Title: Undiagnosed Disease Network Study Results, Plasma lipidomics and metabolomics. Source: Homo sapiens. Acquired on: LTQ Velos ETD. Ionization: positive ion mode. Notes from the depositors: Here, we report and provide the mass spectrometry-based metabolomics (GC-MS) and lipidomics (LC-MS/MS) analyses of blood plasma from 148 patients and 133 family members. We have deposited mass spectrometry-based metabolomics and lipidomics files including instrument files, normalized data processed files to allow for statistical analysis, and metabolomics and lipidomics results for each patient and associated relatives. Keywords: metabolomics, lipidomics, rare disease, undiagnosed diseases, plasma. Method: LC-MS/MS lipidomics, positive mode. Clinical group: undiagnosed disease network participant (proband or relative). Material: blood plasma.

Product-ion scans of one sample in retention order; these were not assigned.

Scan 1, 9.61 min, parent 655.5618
(375.270 48) (543.119 34) (567.312 42) (595.105 32) (597.412 62) (598.162 47) (599.202 401) (600.244 52) (637.409 79) (638.378 999)

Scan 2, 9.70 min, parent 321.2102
(89.071 170) (170.158 84) (191.243 73) (195.044 238) (209.093 102) (210.982 115) (224.152 110) (225.018 97) (247.063 82) (251.096 117) (261.144 256) (262.088 148) (263.183 81) (277.071 77) (279.152 155) (289.038 72) (303.102 999) (304.333 100)

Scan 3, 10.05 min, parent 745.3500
(184.042 57) (313.195 106) (357.191 70) (417.144 76) (610.287 67) (621.456 59) (660.182 109) (663.349 73) (670.983 59) (682.243 60) (683.288 122) (685.131 174) (686.018 62) (687.184 826) (700.900 93) (712.410 54) (727.338 999) (728.550 843)

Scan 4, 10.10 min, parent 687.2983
(184.074 42) (198.992 180) (331.087 183) (387.148 767) (456.281 31) (519.108 146) (575.172 878) (631.234 999) (687.297 299)

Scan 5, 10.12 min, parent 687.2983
(387.185 36) (575.297 62) (602.293 41) (603.192 31) (629.296 53) (631.195 999) (643.053 34) (669.650 71) (670.427 36)

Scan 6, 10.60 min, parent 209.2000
(135.072 42) (148.021 32) (148.994 505) (152.031 110) (163.085 138) (166.823 570) (182.120 338) (191.013 999)

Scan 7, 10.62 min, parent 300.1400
(99.996 80) (107.089 62) (121.072 101) (150.843 96) (158.967 69) (174.005 138) (184.175 98) (209.070 66) (212.233 121) (215.054 107) (225.091 64) (240.143 95) (255.947 127) (258.160 160) (272.212 149) (282.243 604) (283.244 999) (291.091 59)

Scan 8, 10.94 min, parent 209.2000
(97.133 50) (100.115 74) (113.072 82) (120.970 51) (123.163 48) (124.954 74) (135.096 87) (139.185 147) (148.960 685) (151.057 155) (153.039 218) (163.204 96) (167.148 462) (173.174 49) (177.113 175) (182.196 517) (191.213 999) (192.148 129)

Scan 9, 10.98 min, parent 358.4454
(115.023 220) (121.126 122) (164.816 263) (223.047 132) (266.156 123) (269.207 138) (269.887 382) (271.297 162) (277.114 166) (284.016 205) (294.932 224) (298.189 202) (300.266 135) (312.298 201) (316.113 189) (330.244 214) (340.212 999) (341.276 175)

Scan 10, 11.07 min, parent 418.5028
(357.437 69) (376.456 999) (377.459 934)

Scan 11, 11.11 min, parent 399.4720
(101.059 63) (101.096 98) (123.042 65) (143.011 193) (181.083 69) (199.073 999) (209.079 76) (213.055 331) (261.133 59) (267.121 120) (296.295 246) (299.164 123) (300.836 157) (310.310 99) (318.845 60) (341.246 95) (353.319 67) (381.316 88)

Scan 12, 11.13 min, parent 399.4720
(198.943 143) (255.178 57) (296.234 58) (299.102 945) (300.141 35) (311.208 195) (325.168 36) (341.263 106) (353.288 38) (358.387 999) (376.448 31) (381.325 214) (382.262 77)

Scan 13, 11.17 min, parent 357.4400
(356.182 20) (356.433 125) (357.147 54) (357.287 6) (357.307 6) (357.328 6) (357.348 6) (357.368 6) (357.439 999)

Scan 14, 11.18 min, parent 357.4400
(123.115 118) (137.031 232) (209.093 379) (211.172 85) (214.244 96) (265.196 332) (269.135 365) (270.170 132) (282.099 75) (283.236 445) (296.261 430) (297.165 161) (298.155 181) (299.102 131) (301.344 77) (325.279 94) (339.371 999) (340.161 108)

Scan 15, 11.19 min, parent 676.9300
(357.439 999) (375.449 190) (376.456 189)

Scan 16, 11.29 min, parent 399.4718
(98.984 74) (101.096 85) (111.044 77) (143.011 189) (183.062 76) (195.099 81) (197.079 70) (199.073 999) (204.033 59) (209.078 91) (213.055 326) (267.120 112) (296.299 87) (299.161 169) (300.835 110) (310.306 73) (323.225 77) (381.318 70)

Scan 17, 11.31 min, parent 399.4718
(189.045 40) (199.074 146) (255.231 110) (299.149 999) (300.175 41) (311.187 270) (341.323 83) (353.292 34) (367.253 37) (381.276 121) (382.306 58)

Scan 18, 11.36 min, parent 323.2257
(111.040 80) (123.044 177) (150.972 103) (168.079 115) (179.123 144) (197.146 133) (209.165 82) (223.073 101) (226.861 83) (236.161 76) (238.163 124) (263.122 285) (265.101 202) (281.178 94) (291.189 122) (304.367 156) (305.218 999) (306.245 253)

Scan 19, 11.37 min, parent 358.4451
(90.960 125) (116.053 999) (179.985 120) (229.974 318) (239.969 252) (349.920 126)

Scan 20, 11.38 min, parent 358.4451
(122.841 90) (138.140 143) (147.064 86) (197.117 142) (226.094 182) (241.245 102) (255.319 121) (271.109 122) (279.962 125) (284.132 180) (294.995 151) (298.173 453) (298.968 149) (317.303 98) (323.395 118) (340.303 999) (341.211 730) (342.352 100)

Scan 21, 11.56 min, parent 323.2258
(162.018 46) (175.024 80) (179.084 59) (182.181 104) (187.227 57) (192.074 69) (207.789 139) (209.181 209) (217.251 76) (223.259 92) (263.043 339) (273.295 81) (287.127 81) (294.330 66) (302.207 84) (304.367 98) (305.214 999) (305.984 113)

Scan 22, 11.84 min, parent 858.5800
(468.511 158) (502.198 169) (760.446 169) (761.347 200) (765.212 149) (773.268 999) (774.232 206) (777.182 174) (779.189 142) (798.176 216) (800.540 280) (802.449 659) (813.373 166) (815.402 155) (823.600 152) (826.527 174) (840.264 486) (841.260 163)

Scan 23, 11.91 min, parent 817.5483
(219.079 116) (576.193 999) (631.090 52) (632.197 968) (688.144 137) (799.719 39) (800.585 186)

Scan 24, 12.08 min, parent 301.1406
(133.102 8) (147.117 9) (161.133 10) (175.148 13) (240.233 26) (245.078 11) (301.143 999)

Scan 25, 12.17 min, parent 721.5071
(184.105 540) (379.128 391) (387.062 289) (388.882 228) (597.343 266) (601.531 267) (636.387 257) (637.173 646) (639.519 261) (661.239 999) (662.575 436) (663.398 562) (685.271 252) (689.370 311) (702.621 411) (703.458 905) (704.443 213) (709.245 256)

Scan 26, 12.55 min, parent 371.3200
(110.995 59) (128.910 380) (133.003 38) (146.923 266) (241.157 278) (259.044 999) (268.108 51) (313.129 46) (353.185 89) (354.217 32) (355.087 65)

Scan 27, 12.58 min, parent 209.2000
(107.078 58) (111.096 59) (113.104 40) (123.124 52) (125.010 31) (137.952 46) (138.991 147) (148.999 763) (151.110 54) (153.118 48) (163.131 96) (167.148 292) (177.214 76) (181.155 62) (182.235 325) (191.029 999) (192.134 99)

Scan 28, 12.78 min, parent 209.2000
(109.119 45) (113.133 82) (121.064 39) (135.121 86) (139.065 178) (148.982 604) (149.960 34) (163.060 47) (167.018 405) (181.114 33) (190.957 999) (191.975 37)

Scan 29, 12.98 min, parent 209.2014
(95.085 42) (100.069 74) (110.097 42) (121.054 53) (135.168 55) (139.087 195) (148.929 845) (149.963 98) (152.084 40) (153.107 130) (163.107 168) (166.997 311) (173.038 57) (176.922 90) (182.181 390) (190.934 999) (192.041 122)

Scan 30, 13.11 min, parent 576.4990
(279.166 297) (518.341 36) (541.434 91) (558.427 85) (559.439 999)

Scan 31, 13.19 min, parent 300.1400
(114.025 48) (117.929 51) (128.059 67) (141.148 66) (156.179 65) (160.108 48) (169.060 54) (211.075 129) (212.195 92) (214.879 74) (229.096 60) (238.220 106) (240.146 215) (240.982 129) (242.196 120) (254.204 92) (282.146 775) (283.246 999)

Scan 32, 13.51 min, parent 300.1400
(141.111 45) (160.206 41) (167.041 48) (172.224 48) (183.235 56) (198.992 50) (232.963 49) (240.202 83) (241.065 79) (254.150 101) (256.018 53) (258.084 133) (259.005 62) (264.328 43) (268.192 68) (269.934 68) (282.282 999) (283.128 675)

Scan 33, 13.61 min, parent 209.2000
(55.087 41) (93.016 33) (95.939 59) (100.133 346) (113.123 57) (121.007 85) (124.094 46) (126.041 53) (139.126 280) (145.142 41) (148.987 911) (150.169 74) (151.037 62) (153.087 54) (167.053 739) (188.242 58) (191.013 999)

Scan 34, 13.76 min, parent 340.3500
(97.051 30) (111.107 40) (184.144 33) (241.275 50) (255.316 43) (269.325 45) (283.262 33) (303.370 38) (304.281 566) (305.297 344) (321.308 52) (322.297 999) (323.284 774)

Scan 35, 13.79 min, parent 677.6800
(322.375 53) (338.338 547) (339.308 999) (340.306 548)

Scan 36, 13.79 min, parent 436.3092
(98.975 35) (376.289 999) (394.300 144) (436.310 879)

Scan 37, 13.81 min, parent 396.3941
(142.032 265) (148.997 266) (154.093 256) (160.005 385) (171.171 283) (172.007 734) (186.022 999) (214.055 456) (242.087 296) (376.285 826) (388.721 250)

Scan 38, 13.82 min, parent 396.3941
(141.047 95) (171.977 112) (237.295 96) (245.291 94) (265.262 195) (284.299 180) (298.198 159) (308.307 131) (326.355 101) (337.305 205) (339.184 100) (354.286 166) (360.182 165) (364.255 93) (376.374 437) (378.368 999) (379.321 768) (380.409 139)

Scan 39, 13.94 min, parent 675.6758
(184.074 999) (185.077 278) (186.078 126)

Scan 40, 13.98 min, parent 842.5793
(283.197 999) (419.717 518) (504.978 293) (577.674 290) (636.325 500) (653.480 365) (657.586 358) (714.121 264) (730.421 383) (735.875 298) (740.371 414) (757.330 774) (758.539 245) (782.536 699) (783.434 523) (799.195 355) (809.650 242) (824.448 985)

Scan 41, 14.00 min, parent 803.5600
(203.072 81) (204.066 32) (219.091 999) (220.099 763) (221.106 174) (730.253 90) (784.624 48) (785.768 163) (786.534 251)

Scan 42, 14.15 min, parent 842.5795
(360.173 87) (406.201 116) (466.046 93) (631.471 104) (657.375 118) (708.425 109) (738.458 96) (757.335 999) (758.172 97) (782.883 114) (784.283 131) (785.242 106) (796.548 87) (797.802 163) (807.180 113) (824.398 107) (825.586 218) (828.125 87)

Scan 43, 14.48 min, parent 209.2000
(100.077 91) (123.144 90) (135.083 43) (136.822 102) (139.080 178) (148.965 639) (151.116 141) (151.884 43) (163.185 101) (167.136 631) (168.013 79) (177.212 38) (191.042 999) (192.001 131)

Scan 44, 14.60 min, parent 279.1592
(149.023 999)

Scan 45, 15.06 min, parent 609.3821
(283.239 232) (310.304 152) (355.021 201) (479.388 144) (489.499 128) (535.362 212) (549.425 285) (550.370 126) (551.399 473) (552.562 120) (553.255 400) (565.137 130) (573.349 124) (577.429 165) (590.749 244) (591.464 999) (592.397 878) (600.475 137)

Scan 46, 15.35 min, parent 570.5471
(121.002 37) (123.031 53) (134.963 130) (137.140 44) (149.012 70) (151.047 43) (163.109 32) (207.199 40) (225.132 450) (254.242 200) (272.247 999) (328.273 164) (371.161 99) (496.535 150) (552.492 31) (553.346 113)

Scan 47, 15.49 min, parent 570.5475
(121.035 36) (122.979 50) (134.933 111) (137.097 40) (149.087 41) (151.154 35) (158.150 33) (163.050 34) (172.217 37) (207.258 39) (225.164 468) (254.183 223) (272.288 999) (328.291 147) (371.204 59) (496.560 135) (514.424 32) (553.367 51)

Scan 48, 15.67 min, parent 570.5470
(121.036 46) (123.047 51) (134.959 115) (137.092 55) (149.071 57) (151.030 38) (163.024 48) (172.118 38) (207.129 43) (225.134 471) (254.263 234) (271.240 61) (272.274 999) (328.282 149) (371.194 59) (496.452 146) (514.360 148) (553.335 50)

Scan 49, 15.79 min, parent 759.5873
(183.896 999) (282.004 222) (432.132 174) (502.233 184) (503.247 166) (504.048 192) (574.463 222) (589.289 160) (607.967 225) (619.062 211) (672.421 174) (699.379 265) (700.396 511) (701.301 593) (723.815 164) (730.433 191) (741.407 584) (742.418 443)

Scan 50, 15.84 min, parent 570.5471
(121.044 40) (122.979 63) (134.986 86) (137.011 35) (148.990 45) (207.101 42) (225.130 414) (254.228 186) (272.236 999) (328.245 152) (496.439 118) (514.513 30)

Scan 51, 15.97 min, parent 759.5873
(184.044 499) (280.973 90) (282.054 113) (503.171 91) (619.096 198) (620.422 89) (638.245 130) (640.466 128) (697.512 134) (699.592 335) (700.412 679) (701.470 999) (727.692 139) (729.152 179) (729.986 170) (741.628 245) (742.694 390) (750.384 91)

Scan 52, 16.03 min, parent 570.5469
(123.111 62) (135.131 126) (137.127 67) (149.082 98) (163.103 51) (207.220 66) (209.169 50) (225.148 622) (271.251 88) (272.278 999) (328.325 140) (371.197 391) (496.525 132) (510.513 50) (512.392 63) (514.342 54) (552.308 119) (553.357 348)

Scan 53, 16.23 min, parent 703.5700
(183.935 999) (184.940 265) (185.972 81) (684.462 67) (685.454 102)

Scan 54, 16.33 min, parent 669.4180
(283.164 85) (311.209 67) (370.170 65) (412.251 67) (512.122 67) (539.475 77) (544.480 165) (545.388 71) (581.485 62) (593.413 107) (611.228 999) (613.126 203) (634.066 101) (637.458 102) (650.400 110) (651.563 216) (652.471 100) (660.407 73)

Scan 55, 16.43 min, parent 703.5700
(183.982 999) (184.964 290) (185.973 109) (684.475 51) (685.495 110)

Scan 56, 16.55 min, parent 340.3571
(83.116 183) (100.087 232) (123.035 147) (125.037 205) (155.097 174) (164.056 147) (186.222 120) (252.166 256) (253.150 209) (267.334 240) (279.219 108) (280.195 147) (281.059 274) (283.171 142) (298.224 291) (303.050 225) (322.294 991) (323.304 999)

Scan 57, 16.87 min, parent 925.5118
(262.963 54) (280.974 320) (298.984 135) (341.306 450) (343.195 999) (361.274 80) (399.221 168) (459.219 174) (477.229 108) (479.187 167) (547.235 59) (567.203 64) (585.214 43) (621.272 47) (639.282 86) (659.252 85) (781.470 112) (925.513 408)

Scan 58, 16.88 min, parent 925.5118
(341.222 300) (343.129 999) (399.163 232) (459.200 103) (479.120 491) (533.175 83) (547.192 107) (567.132 352) (585.148 487) (621.176 281) (639.219 102) (641.161 214) (659.176 112) (665.421 150) (683.402 279) (763.368 91) (781.383 215) (907.419 235)

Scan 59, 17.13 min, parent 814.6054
(504.169 32) (627.483 115) (628.543 192) (629.469 952) (631.400 72) (754.514 72) (755.385 516) (756.455 999) (771.140 39) (796.497 32) (814.613 50)

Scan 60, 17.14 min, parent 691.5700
(125.000 43) (184.073 999) (185.077 290) (186.078 134)
